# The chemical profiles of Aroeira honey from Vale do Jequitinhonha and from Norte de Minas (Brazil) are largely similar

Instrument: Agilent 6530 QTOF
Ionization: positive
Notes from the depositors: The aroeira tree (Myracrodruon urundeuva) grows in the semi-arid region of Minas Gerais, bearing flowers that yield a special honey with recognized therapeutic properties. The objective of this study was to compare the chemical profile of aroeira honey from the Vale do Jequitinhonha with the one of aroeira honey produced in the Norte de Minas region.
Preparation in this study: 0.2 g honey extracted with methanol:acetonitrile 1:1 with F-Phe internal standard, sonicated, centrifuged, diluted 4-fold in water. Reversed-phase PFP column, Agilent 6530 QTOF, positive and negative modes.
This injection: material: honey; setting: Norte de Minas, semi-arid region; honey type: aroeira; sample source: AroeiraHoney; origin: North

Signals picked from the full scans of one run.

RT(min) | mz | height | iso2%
8.88 | 403.071 | 4.1e3 | -
8.88 | 607.110 | 4.0e3 | -
8.88 | 118.981 | 3.4e3 | -
8.88 | 225.035 | 3.1e3 | -
8.88 | 238.980 | 2.8e3 | -
8.88 | 253.029 | 2.7e3 | -
8.88 | 393.297 | 2.6e3 | -
8.88 | 431.068 | 2.4e3 | -
8.88 | 365.108 | 1.7e3 | -
8.88 | 225.108 | 1.7e3 | -
8.88 | 583.135 | 1.5e3 | -
8.88 | 102.506 | 1.5e3 | -
8.88 | 235.028 | 1.5e3 | -
8.88 | 133.028 | 1.2e3 | -
8.88 | 176.039 | 1.2e3 | -
8.88 | 827.113 | 1.2e3 | -
8.88 | 148.991 | 1.2e3 | -
8.88 | 206.036 | 1.0e3 | -
8.88 | 245.077 | 1.0e3 | -
8.88 | 384.193 | 9.8e2 | -
8.89 | 159.042 | 4.0e3 | -
8.89 | 236.985 | 3.7e3 | -
8.89 | 369.083 | 3.3e3 | 24
8.89 | 300.978 | 3.2e3 | -
8.89 | 205.029 | 3.1e3 | -
8.89 | 629.092 | 3.1e3 | -
8.89 | 156.034 | 2.9e3 | -
8.89 | 234.032 | 2.8e3 | -
8.89 | 449.079 | 2.1e3 | -
8.89 | 569.145 | 2.0e3 | -
8.89 | 321.094 | 1.9e3 | -
8.89 | 107.050 | 1.7e3 | -
8.89 | 147.983 | 1.5e3 | -
8.89 | 805.134 | 1.5e3 | -
8.89 | 441.299 | 1.5e3 | -
8.89 | 127.039 | 1.4e3 | -
8.89 | 136.051 | 1.3e3 | -
8.89 | 265.027 | 1.0e3 | -
8.89 | 359.130 | 1.0e3 | -
8.89 | 570.156 | 9.7e2 | -
8.90 | 401.034 | 3.3e3 | -
8.90 | 223.002 | 2.2e3 | -
8.90 | 449.074 | 2.1e3 | -
8.90 | 235.025 | 1.8e3 | -
8.90 | 162.040 | 1.8e3 | -
8.90 | 623.076 | 1.8e3 | -
8.90 | 207.030 | 1.6e3 | -
8.90 | 401.080 | 1.6e3 | -
8.90 | 240.976 | 1.6e3 | -
8.90 | 357.118 | 1.4e3 | -
8.90 | 119.049 | 1.4e3 | -
8.90 | 275.125 | 1.3e3 | -
8.90 | 399.125 | 1.2e3 | -
8.90 | 143.046 | 1.2e3 | -
8.90 | 538.140 | 1.0e3 | -
8.90 | 589.197 | 1.0e3 | -
8.91 | 254.951 | 3.9e3 | -
8.91 | 264.979 | 3.7e3 | -
8.91 | 499.146 | 3.3e3 | -
8.91 | 345.150 | 1.8e3 | -
8.91 | 545.181 | 1.4e3 | -
8.91 | 535.236 | 1.4e3 | -
8.91 | 303.015 | 1.2e3 | -
8.91 | 176.986 | 1.1e3 | -
8.92 | 943.991 | 1.5e3 | -
8.92 | 123.045 | 1.4e3 | -
8.92 | 313.177 | 1.3e3 | -
8.92 | 210.961 | 1.3e3 | -
8.92 | 414.168 | 1.2e3 | -
8.93 | 195.092 | 2.1e3 | -
8.93 | 189.040 | 1.3e3 | -
8.93 | 329.114 | 1.2e3 | -
8.93 | 508.205 | 1.1e3 | -
8.93 | 111.092 | 1.0e3 | -
8.94 | 143.072 | 1.7e3 | -
8.94 | 170.071 | 1.5e3 | -
8.94 | 183.067 | 1.4e3 | -
8.94 | 105.034 | 1.4e3 | -
8.94 | 351.093 | 1.1e3 | -
8.94 | 115.054 | 1.7e3 | -
8.94 | 175.122 | 1.5e3 | -
8.94 | 245.136 | 1.4e3 | -
8.94 | 343.130 | 1.2e3 | -
8.95 | 130.065 | 4.1e3 | -
8.95 | 267.121 | 3.5e3 | -
8.95 | 455.150 | 2.1e3 | -
8.95 | 329.164 | 1.9e3 | -
8.95 | 305.151 | 1.7e3 | -
8.96 | 107.073 | 3.1e3 | -
8.97 | 355.071 | 2.1e3 | -
8.97 | 116.070 | 1.6e3 | -
8.97 | 219.048 | 1.0e3 | -
8.98 | 121.051 | 3.8e3 | -
8.98 | 133.065 | 2.0e3 | -
8.98 | 299.104 | 2.0e3 | -
8.98 | 281.099 | 1.9e3 | -
8.98 | 151.076 | 1.8e3 | -
8.98 | 123.081 | 1.5e3 | -
8.98 | 265.023 | 1.4e3 | -
8.99 | 119.051 | 1.1e3 | -
8.99 | 327.202 | 3.2e3 | -
8.99 | 118.065 | 2.5e3 | -
8.99 | 332.149 | 1.9e3 | -
8.99 | 287.112 | 1.4e3 | -
8.99 | 207.035 | 1.1e3 | -
9.00 | 117.058 | 2.2e3 | -
9.00 | 128.050 | 1.9e3 | -
9.00 | 143.001 | 1.5e3 | -
9.01 | 351.135 | 2.6e3 | -
9.01 | 104.050 | 1.3e3 | -
9.01 | 271.063 | 1.3e3 | -
9.01 | 267.061 | 1.2e3 | -
9.01 | 279.050 | 1.2e3 | -
9.01 | 243.022 | 1.1e3 | -
9.01 | 124.990 | 1.0e3 | -
9.02 | 107.084 | 4.1e3 | -
9.02 | 218.118 | 3.4e3 | -
9.02 | 209.086 | 2.4e3 | -
9.02 | 264.123 | 2.0e3 | -
9.02 | 263.075 | 1.7e3 | -
9.02 | 127.007 | 1.6e3 | -
9.02 | 409.155 | 1.6e3 | -
9.02 | 597.296 | 1.5e3 | -
9.02 | 111.082 | 1.4e3 | -
9.02 | 384.155 | 9.7e2 | -
9.03 | 257.125 | 3.9e3 | -
9.03 | 195.157 | 3.8e3 | -
9.03 | 435.237 | 3.4e3 | -
9.03 | 453.213 | 3.4e3 | -
9.03 | 461.243 | 2.5e3 | -
9.03 | 437.234 | 2.1e3 | -
9.03 | 255.091 | 2.1e3 | -
9.03 | 247.095 | 2.0e3 | -
9.03 | 289.094 | 1.7e3 | -
9.03 | 436.239 | 1.7e3 | -
9.03 | 321.032 | 1.3e3 | -
9.03 | 325.073 | 1.1e3 | -
9.03 | 480.256 | 1.1e3 | -
9.04 | 105.032 | 1.2e3 | -
9.04 | 387.167 | 1.1e3 | -
9.04 | 381.142 | 1.8e3 | -
9.04 | 126.952 | 1.0e3 | -
9.05 | 133.100 | 9.9e2 | -
9.06 | 333.146 | 3.9e3 | -
9.06 | 271.084 | 2.0e3 | -
9.06 | 170.996 | 1.1e3 | -
9.06 | 273.181 | 9.7e2 | -
9.07 | 245.136 | 2.2e3 | -
9.07 | 243.941 | 1.1e3 | -
9.08 | 363.162 | 3.1e3 | -
9.08 | 445.796 | 1.3e3 | -
9.08 | 285.161 | 1.3e3 | -
9.08 | 126.968 | 1.2e3 | -
9.09 | 149.058 | 1.7e3 | -
9.09 | 331.130 | 1.1e3 | -
9.10 | 299.103 | 2.7e3 | -
9.10 | 238.100 | 1.2e3 | -
9.10 | 257.188 | 1.1e3 | -
9.10 | 167.036 | 9.7e2 | -
9.10 | 329.118 | 1.1e3 | -
9.11 | 215.121 | 3.0e3 | -
9.11 | 284.104 | 1.7e3 | -
9.11 | 383.126 | 1.4e3 | -
9.11 | 263.138 | 1.2e3 | -
9.12 | 275.147 | 2.6e3 | -
9.12 | 195.093 | 1.6e3 | -
9.12 | 152.981 | 1.2e3 | -
9.12 | 216.126 | 1.0e3 | -
9.13 | 276.159 | 2.4e3 | -
9.13 | 267.119 | 2.0e3 | -
9.13 | 305.149 | 1.9e3 | -
9.13 | 279.161 | 1.3e3 | -
9.13 | 201.122 | 1.0e3 | -
9.13 | 216.977 | 9.7e2 | -
9.14 | 107.074 | 2.5e3 | -
9.14 | 161.060 | 1.9e3 | -
9.14 | 359.132 | 1.6e3 | -
9.14 | 149.096 | 1.4e3 | -
9.14 | 179.071 | 1.2e3 | -
9.15 | 167.107 | 1.5e3 | -
9.15 | 366.117 | 1.4e3 | -
9.15 | 188.070 | 1.1e3 | -
9.15 | 170.999 | 9.7e2 | -
9.15 | 407.182 | 1.1e3 | -
9.15 | 344.136 | 1.1e3 | -
9.16 | 455.154 | 3.0e3 | -
9.16 | 357.119 | 1.3e3 | -
9.17 | 334.106 | 2.1e3 | -
9.17 | 353.302 | 1.5e3 | -
9.17 | 445.795 | 1.4e3 | -
9.17 | 134.893 | 1.2e3 | -
9.18 | 176.986 | 2.1e3 | -
9.18 | 223.095 | 2.0e3 | -
9.18 | 357.209 | 1.9e3 | -
9.18 | 379.152 | 1.4e3 | -
9.19 | 121.029 | 3.1e3 | -
9.19 | 371.183 | 2.3e3 | -
9.19 | 449.196 | 1.8e3 | -
9.19 | 553.267 | 1.7e3 | -
9.19 | 365.126 | 1.6e3 | -
